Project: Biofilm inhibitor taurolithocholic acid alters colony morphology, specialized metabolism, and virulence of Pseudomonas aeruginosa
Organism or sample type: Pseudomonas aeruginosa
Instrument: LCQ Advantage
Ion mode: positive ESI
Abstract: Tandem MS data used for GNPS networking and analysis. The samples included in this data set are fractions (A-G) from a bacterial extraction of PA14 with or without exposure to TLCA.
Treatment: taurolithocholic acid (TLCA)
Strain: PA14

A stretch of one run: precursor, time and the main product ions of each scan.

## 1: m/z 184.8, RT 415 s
strong (>30%): 166.7
medium (5-30%): 169.7 153.1 152.2 148.8 140.9 140.3 124.7 120.9 96.9 84.8
weak (<5%): 171.6

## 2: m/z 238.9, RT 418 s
strong (>30%): 162.8
medium (5-30%): 224.7 223.8 221.0 193.8 134.5 122.7
weak (<5%): 239.2 230.1 210.2 202.9 193.0 148.9 146.8 145.0 109.1 104.8 97.7

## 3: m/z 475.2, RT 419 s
strong (>30%): 359.9
medium (5-30%): 377.9 375.9 278.9 260.8 196.7 135.9
weak (<5%): 457.1 394.5 382.3 366.5 262.0

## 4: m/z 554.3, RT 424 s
strong (>30%): 343.0 244.0
medium (5-30%): 536.1 344.0 310.1 245.0
weak (<5%): 537.1 535.1 440.1 407.1 226.9

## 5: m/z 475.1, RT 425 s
strong (>30%): 375.9 359.9 278.9
medium (5-30%): 430.9 377.9 260.6 196.6 168.9
weak (<5%): 456.9 397.4 382.8 366.5 358.9 352.3 342.4 331.9 330.9 325.1 271.8 261.7 245.1 136.0

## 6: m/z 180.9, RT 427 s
strong (>30%): 181.0 162.7 152.8 148.6 124.9
medium (5-30%): 166.6 135.9 122.8 105.5 104.7
weak (<5%): 106.9

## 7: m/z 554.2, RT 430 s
strong (>30%): 343.0 244.0
medium (5-30%): 536.0 440.0 407.0 310.0 244.9
weak (<5%): 537.0 535.1 441.1 344.0 243.2 196.7

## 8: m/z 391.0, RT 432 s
strong (>30%): 278.7 166.8 148.9
medium (5-30%): 390.7 366.6 360.7 316.5 310.6 291.1 260.5 244.3 111.0
weak (<5%): 372.1 359.2 338.1 312.8 246.0 232.6 199.2

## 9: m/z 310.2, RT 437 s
strong (>30%): 305.0 295.8 291.1 286.0 244.7 103.7
medium (5-30%): 302.1 301.5 281.7 278.9 243.8 226.0 224.9 211.0 182.8 181.0 128.8 104.8
weak (<5%): 292.8 291.8 206.8

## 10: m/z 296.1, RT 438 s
strong (>30%): 289.7 289.0 282.1 281.3 273.5 259.4 205.5
medium (5-30%): 296.2 277.3 276.1 274.2 266.3 264.4 255.6 248.9 248.0 246.4 239.9 198.9 197.7
weak (<5%): 286.4 278.1 268.7

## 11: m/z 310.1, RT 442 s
strong (>30%): 301.9 297.6 286.1 244.6 103.8
medium (5-30%): 310.0 303.0 299.7 279.0 276.9 262.9 261.0 243.9 228.9 226.0 146.8 130.8 129.4
weak (<5%): 295.0 293.3 287.0 280.3 267.6 227.1 200.9 144.1

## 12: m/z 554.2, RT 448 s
strong (>30%): 343.0 244.0
medium (5-30%): 536.2 407.0 310.0 245.0
weak (<5%): 440.1 344.1 226.9 197.1
